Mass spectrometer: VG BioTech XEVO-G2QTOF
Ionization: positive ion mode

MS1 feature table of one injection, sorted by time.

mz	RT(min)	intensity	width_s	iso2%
130.965	6.78	2.4e2	2	-
399.326	6.79	1.8e2	3	-
516.261	6.79	1.2e2	4	-
90.506	6.81	2.6e2	6	-
171.993	6.81	1.4e2	4	-
123.115	6.81	1.4e2	3	-
586.275	6.81	2.4e2	3	-
511.196	6.81	1.4e2	4	-
449.104	6.82	3.7e2	4	-
186.955	6.82	2.0e2	1	-
441.294	6.82	1.6e2	3	-
94.044	6.82	1.3e2	3	-
510.186	6.82	2.4e2	2	-
158.003	6.83	1.8e2	4	-
607.168	6.83	1.6e2	3	-
421.234	6.83	4.8e2	4	-
393.242	6.83	3.8e2	3	-
271.243	6.83	1.5e2	1	-
648.211	6.83	2.5e2	1	-
91.502	6.83	1.5e2	5	-
141.984	6.83	1.2e2	4	-
158.961	6.84	5.2e2	12	-
579.187	6.84	3.4e2	2	-
501.195	6.84	1.6e2	2	-
587.238	6.84	1.5e2	2	-
523.207	6.84	2.1e2	3	-
439.250	6.84	1.7e2	2	-
109.101	6.85	2.0e2	5	-
169.977	6.85	1.7e2	3	-
153.128	6.85	1.8e2	5	-
175.145	6.85	1.4e2	2	-
171.137	6.85	2.2e2	3	-
139.987	6.85	2.1e2	9	-
607.156	6.85	1.8e2	2	-
183.139	6.86	1.3e2	5	-
209.151	6.86	1.3e2	2	-
471.350	6.86	3.1e2	3	-
454.340	6.86	1.6e2	2	-
185.154	6.86	1.5e2	2	-
158.000	6.87	1.6e2	2	-
754.423	6.87	1.2e2	3	-
449.119	6.87	2.3e2	1	-
403.227	6.87	1.3e2	3	-
435.326	6.87	4.8e2	2	-
453.330	6.87	3.8e2	4	-
648.220	6.87	2.0e2	1	-
497.221	6.87	1.6e2	2	-
579.199	6.87	1.2e2	3	-
184.982	6.88	3.2e2	3	-
228.190	6.88	3.2e2	2	-
224.165	6.88	2.3e2	9	-
534.232	6.88	3.7e2	2	-
532.334	6.89	1.5e2	1	-
623.193	6.89	1.3e2	3	-
171.145	6.89	1.2e2	2	-
631.266	6.89	3.1e2	2	-
689.360	6.89	2.7e2	2	-
199.134	6.89	2.1e2	2	-
113.016	6.89	1.9e2	2	-
609.170	6.89	1.9e2	1	-
149.934	6.89	1.7e2	2	-
228.195	6.90	5.5e2	7	-
153.132	6.90	2.2e2	2	-
479.239	6.90	2.0e2	2	-
223.988	6.90	1.6e2	2	-
441.298	6.90	3.0e2	3	-
211.167	6.90	1.7e2	1	-
188.955	6.90	1.6e2	4	-
534.212	6.91	5.0e2	2	-
181.121	6.91	4.5e2	4	-
671.345	6.91	4.3e2	2	-
405.276	6.91	2.2e2	2	-
504.299	6.91	1.5e2	2	-
293.215	6.91	1.3e2	1	-
135.116	6.91	1.3e2	2	-
184.980	6.91	1.8e2	4	-
535.240	6.91	1.6e2	2	-
190.958	6.91	1.2e2	6	-
535.224	6.92	2.7e2	4	-
90.506	6.92	2.3e2	2	-
690.357	6.92	1.7e2	2	-
156.992	6.92	1.6e2	2	-
184.990	6.93	1.8e2	2	-
130.005	6.93	1.4e2	2	-
211.171	6.93	1.8e2	6	-
543.228	6.93	1.7e2	3	-
625.155	6.93	1.4e2	3	-
182.962	6.94	1.4e2	2	-
139.988	6.94	1.8e2	2	-
676.277	6.95	2.1e2	3	-
211.168	6.95	1.8e2	3	-
130.049	6.95	1.8e2	4	-
128.952	6.96	1.4e2	3	-
149.926	6.96	1.4e2	4	-
675.274	6.98	2.8e2	4	-
295.225	6.98	1.8e2	5	-
139.992	6.98	1.6e2	3	-
183.138	6.98	1.5e2	5	-
163.038	6.99	4.3e2	24	-
110.019	6.99	2.8e2	7	-
217.194	6.99	2.1e2	4	-
142.121	6.99	1.5e2	4	-
171.139	6.99	1.4e2	7	-
223.987	6.99	1.3e2	3	-
184.986	7.00	2.2e2	5	-
167.142	7.00	1.3e2	6	-
449.108	7.00	4.0e2	2	-
541.226	7.00	2.0e2	1	-
558.258	7.00	1.8e2	3	-
169.976	7.00	1.8e2	7	-
199.167	7.00	1.7e2	3	-
509.185	7.01	1.7e2	3	-
130.964	7.01	1.6e2	5	-
113.018	7.01	1.6e2	2	-
199.175	7.01	1.5e2	4	-
171.990	7.01	1.7e2	2	-
153.124	7.01	2.1e2	2	-
147.934	7.01	1.4e2	2	-
558.243	7.02	1.7e2	2	-
223.066	7.02	1.8e2	3	-
186.984	7.02	1.5e2	2	-
648.219	7.02	1.3e2	2	-
324.218	7.03	3.0e2	2	-
167.142	7.03	2.1e2	1	-
223.987	7.03	1.6e2	3	-
539.268	7.03	1.9e2	2	-
128.951	7.03	1.5e2	2	-
405.279	7.04	2.4e2	2	-
147.115	7.04	1.9e2	4	-
147.930	7.04	1.4e2	2	-
182.961	7.04	1.4e2	2	-
171.144	7.05	1.5e2	3	-
186.950	7.05	1.2e2	1	-
110.021	7.05	3.4e2	4	-
295.227	7.05	1.9e2	7	-
224.159	7.05	1.7e2	2	-
111.520	7.05	2.8e2	2	-
405.270	7.05	1.5e2	3	-
251.136	7.06	1.2e2	2	-
527.196	7.06	2.6e2	2	-
158.966	7.07	1.6e2	1	-
149.132	7.07	1.5e2	3	-
224.166	7.07	2.8e2	3	-
509.185	7.07	1.5e2	1	-
449.106	7.08	3.9e2	4	-
405.287	7.08	2.5e2	2	-
293.219	7.09	2.4e2	2	-
147.930	7.09	1.5e2	3	-
275.202	7.09	1.2e2	4	-
185.158	7.09	1.8e2	2	-
112.518	7.10	1.6e2	3	-
251.141	7.10	1.2e2	2	-
139.990	7.10	2.7e2	3	-
190.957	7.10	1.3e2	4	-
171.151	7.11	1.7e2	6	-
130.047	7.11	2.3e2	4	-
156.991	7.11	1.7e2	2	-
579.168	7.11	1.5e2	1	-
113.062	7.11	1.4e2	5	-
110.020	7.11	3.5e2	2	-
541.219	7.11	2.3e2	1	-
549.207	7.12	1.4e2	2	-
541.210	7.13	5.7e2	4	-
579.178	7.13	1.3e2	3	-
171.992	7.13	1.6e2	1	-
148.061	7.13	1.5e2	6	-
542.204	7.13	2.0e2	3	-
142.122	7.13	1.8e2	3	-
253.218	7.13	1.5e2	3	-
185.150	7.13	1.4e2	4	-
112.517	7.13	1.2e2	3	-
223.988	7.14	1.5e2	6	-
158.003	7.16	1.5e2	2	-
156.992	7.16	1.5e2	3	-
131.534	7.16	1.5e2	3	-
140.996	7.16	1.4e2	3	-
529.190	7.17	2.3e2	3	-
558.242	7.17	1.6e2	5	-
130.968	7.17	1.8e2	4	-
110.020	7.17	3.4e2	3	-
113.016	7.18	2.2e2	4	-
355.101	7.18	1.9e2	2	-
199.170	7.18	1.8e2	4	-
224.166	7.18	1.7e2	2	-
186.981	7.18	1.6e2	4	-
527.198	7.19	2.8e2	4	-
449.107	7.19	3.9e2	3	-
184.987	7.19	3.6e2	7	-
99.079	7.19	1.4e2	1	-
149.133	7.19	1.7e2	2	-
111.521	7.20	3.0e2	1	-
251.202	7.20	1.8e2	3	-
184.982	7.20	2.5e2	2	-
527.191	7.20	2.0e2	4	72
130.965	7.20	1.4e2	3	-
525.219	7.20	2.1e2	4	-
167.142	7.20	1.5e2	5	-
130.050	7.21	2.0e2	2	-
648.232	7.21	1.3e2	1	-
90.502	7.22	2.0e2	3	-
112.518	7.22	2.0e2	4	-
153.125	7.22	2.3e2	1	-
163.038	7.22	5.6e2	11	-
199.170	7.22	2.8e2	1	-
223.990	7.22	1.5e2	3	-
468.245	7.23	2.4e2	1	-
169.980	7.23	1.7e2	1	-
147.932	7.23	1.6e2	4	-
151.037	7.23	1.3e2	2	-
527.183	7.23	2.4e2	1	-
563.184	7.24	1.2e2	2	-
139.987	7.24	3.3e2	4	-
190.958	7.24	2.1e2	3	-
224.163	7.24	1.9e2	7	-
523.210	7.24	1.4e2	1	-
467.243	7.25	4.6e2	4	-
214.251	7.25	1.5e2	2	-
176.095	7.25	1.4e2	2	-
184.989	7.25	2.0e2	2	-
253.216	7.26	1.8e2	2	-
141.984	7.26	1.6e2	3	-
353.094	7.26	1.3e2	2	-
204.136	7.26	1.7e2	1	-
186.982	7.26	1.7e2	3	-
185.149	7.26	1.4e2	3	-
90.506	7.27	3.2e2	1	-
449.117	7.27	2.4e2	3	-
186.954	7.27	1.4e2	5	-
224.172	7.27	1.3e2	2	-
293.213	7.27	1.7e2	1	-
131.532	7.27	1.6e2	2	-
527.202	7.28	1.2e2	1	-
113.015	7.28	1.8e2	6	-
251.203	7.28	1.5e2	2	-
149.929	7.28	1.3e2	7	-
223.986	7.29	1.4e2	1	-
158.960	7.29	4.4e2	13	-
204.134	7.29	2.2e2	2	-
142.123	7.29	1.8e2	2	-
158.001	7.29	1.3e2	2	-
237.180	7.29	1.2e2	2	-
184.981	7.30	2.8e2	2	-
500.243	7.30	1.3e2	1	-
171.146	7.30	2.0e2	1	-
111.521	7.30	3.3e2	3	-
204.140	7.30	2.9e2	3	-
94.045	7.30	1.7e2	3	-
516.254	7.30	1.5e2	4	-
499.231	7.31	4.3e2	4	-
441.299	7.31	1.7e2	1	-
537.175	7.31	1.7e2	2	-
689.355	7.31	1.7e2	2	-
190.954	7.31	1.6e2	3	-
169.977	7.31	1.2e2	4	-
184.985	7.32	2.8e2	3	-
112.518	7.32	1.5e2	6	-
500.223	7.32	1.4e2	3	-
158.002	7.32	1.3e2	3	-
147.933	7.32	1.2e2	4	-
481.221	7.32	1.2e2	4	-
130.965	7.34	1.7e2	6	-
102.032	7.34	1.6e2	4	-
230.248	7.34	5.5e2	4	-
186.956	7.34	1.9e2	3	-
190.960	7.34	1.4e2	2	-
195.994	7.34	1.3e2	5	-
516.263	7.34	1.2e2	4	-
91.504	7.35	1.4e2	1	-
449.109	7.36	3.8e2	4	-
295.224	7.36	1.6e2	2	-
648.203	7.37	1.6e2	6	-
142.122	7.38	1.3e2	3	-
153.125	7.38	2.1e2	5	-
672.259	7.38	2.0e2	2	-
156.990	7.38	1.8e2	1	-
648.224	7.38	1.6e2	2	-
453.256	7.38	1.3e2	3	-
636.309	7.39	1.6e2	1	-
435.254	7.39	1.5e2	2	-
130.050	7.39	1.7e2	4	-
131.534	7.40	1.3e2	3	-
539.265	7.40	1.2e2	1	-
527.192	7.41	2.9e2	5	-
153.131	7.41	2.1e2	2	-
186.980	7.41	1.5e2	3	-
112.521	7.41	1.4e2	3	-
160.095	7.41	1.3e2	8	-
128.948	7.41	1.2e2	6	-
253.215	7.42	2.0e2	3	-
225.190	7.42	1.2e2	2	-
465.229	7.43	2.0e2	3	-
139.988	7.43	3.8e2	3	-
184.985	7.43	3.6e2	6	-
295.233	7.43	1.5e2	4	-
150.025	7.44	2.0e2	6	-
188.960	7.44	1.2e2	3	-
648.214	7.45	1.3e2	6	-
91.504	7.45	1.3e2	4	-
505.201	7.45	5.0e2	4	-
512.298	7.45	4.9e2	5	-
484.268	7.45	2.0e2	4	-
355.097	7.45	1.9e2	5	-
450.235	7.47	3.8e2	5	-
512.306	7.47	3.0e2	5	-
186.983	7.47	1.8e2	5	-
113.016	7.50	2.7e2	6	-
537.251	7.50	4.6e2	4	-
90.506	7.50	3.0e2	9	-
387.181	7.50	2.0e2	5	-
153.129	7.50	1.8e2	3	-
169.977	7.50	1.7e2	4	-
421.275	7.50	1.4e2	4	-
148.059	7.50	1.4e2	5	-
156.989	7.50	2.1e2	3	-
519.243	7.51	2.7e2	4	-
269.209	7.51	1.8e2	5	-
223.989	7.51	1.5e2	3	-
130.055	7.51	1.4e2	3	-
186.954	7.51	1.8e2	6	-
295.228	7.51	1.4e2	2	-
149.932	7.52	2.1e2	4	-
190.959	7.52	1.6e2	2	-
165.127	7.52	1.8e2	5	-
91.502	7.52	1.2e2	2	-
147.931	7.52	2.2e2	2	-
251.204	7.52	1.9e2	3	-
211.168	7.52	1.3e2	2	-
184.990	7.53	1.6e2	2	-
648.220	7.54	2.1e2	2	-
224.166	7.54	1.7e2	2	-
141.983	7.54	1.6e2	3	-
316.286	7.54	5.5e2	2	-
102.033	7.54	1.9e2	2	-
519.244	7.54	1.8e2	1	-
130.008	7.54	1.5e2	1	-
158.004	7.55	1.7e2	2	-
186.977	7.55	1.3e2	3	-
171.137	7.55	1.7e2	2	-
177.054	7.55	1.3e2	10	-
112.521	7.56	2.2e2	1	-
186.955	7.56	1.5e2	2	-
167.143	7.56	1.5e2	7	-
94.046	7.56	1.2e2	3	-
316.299	7.56	1.2e2	2	-
130.966	7.56	2.0e2	1	-
176.092	7.56	1.3e2	14	-
316.281	7.57	4.5e2	1	-
293.214	7.57	1.6e2	2	-
185.154	7.57	1.4e2	1	-
163.038	7.57	4.7e2	5	-
449.111	7.57	3.4e2	4	-
113.017	7.58	2.6e2	1	-
90.503	7.58	2.4e2	5	-
182.961	7.58	1.6e2	2	-
171.148	7.58	1.4e2	2	-
156.991	7.59	1.9e2	3	-
184.983	7.59	3.2e2	5	-
139.985	7.59	2.1e2	2	-
225.153	7.59	1.8e2	1	-
158.961	7.60	4.4e2	7	-
269.211	7.60	1.7e2	2	-
171.137	7.60	1.5e2	2	-
186.956	7.60	1.5e2	3	-
527.190	7.60	1.2e2	3	-
251.206	7.61	1.4e2	2	-
130.051	7.61	1.8e2	7	-
163.147	7.61	1.3e2	2	-
184.987	7.62	3.1e2	4	-
281.242	7.62	1.9e2	3	-
449.105	7.62	2.9e2	5	-
355.104	7.62	1.9e2	2	-
190.956	7.62	1.6e2	11	-
275.202	7.62	1.6e2	2	-
156.988	7.62	1.4e2	2	-
186.981	7.62	1.3e2	1	-
153.127	7.62	2.1e2	5	-
449.118	7.63	2.5e2	4	-
131.533	7.63	1.3e2	3	-
185.150	7.63	1.2e2	6	-
224.163	7.63	2.5e2	12	-
355.097	7.63	2.0e2	6	-
251.138	7.63	1.6e2	4	-
195.994	7.63	1.3e2	3	-
223.988	7.64	2.0e2	11	-
113.018	7.67	2.2e2	5	-
224.168	7.67	1.8e2	6	-
475.179	7.68	2.7e2	4	-
303.570	7.70	3.1e2	5	-
608.146	7.70	3.0e2	5	-
345.604	7.70	2.9e2	6	-
651.163	7.70	2.1e2	5	-
281.248	7.70	1.9e2	3	-
551.143	7.70	1.7e2	8	-
346.599	7.70	1.6e2	6	-
1059.331	7.71	5.6e2	5	-
495.199	7.71	1.7e2	5	-
794.742	7.71	1.6e2	4	-
552.169	7.71	1.3e2	4	-
1060.355	7.73	3.8e2	6	-
556.253	7.73	3.8e2	6	-
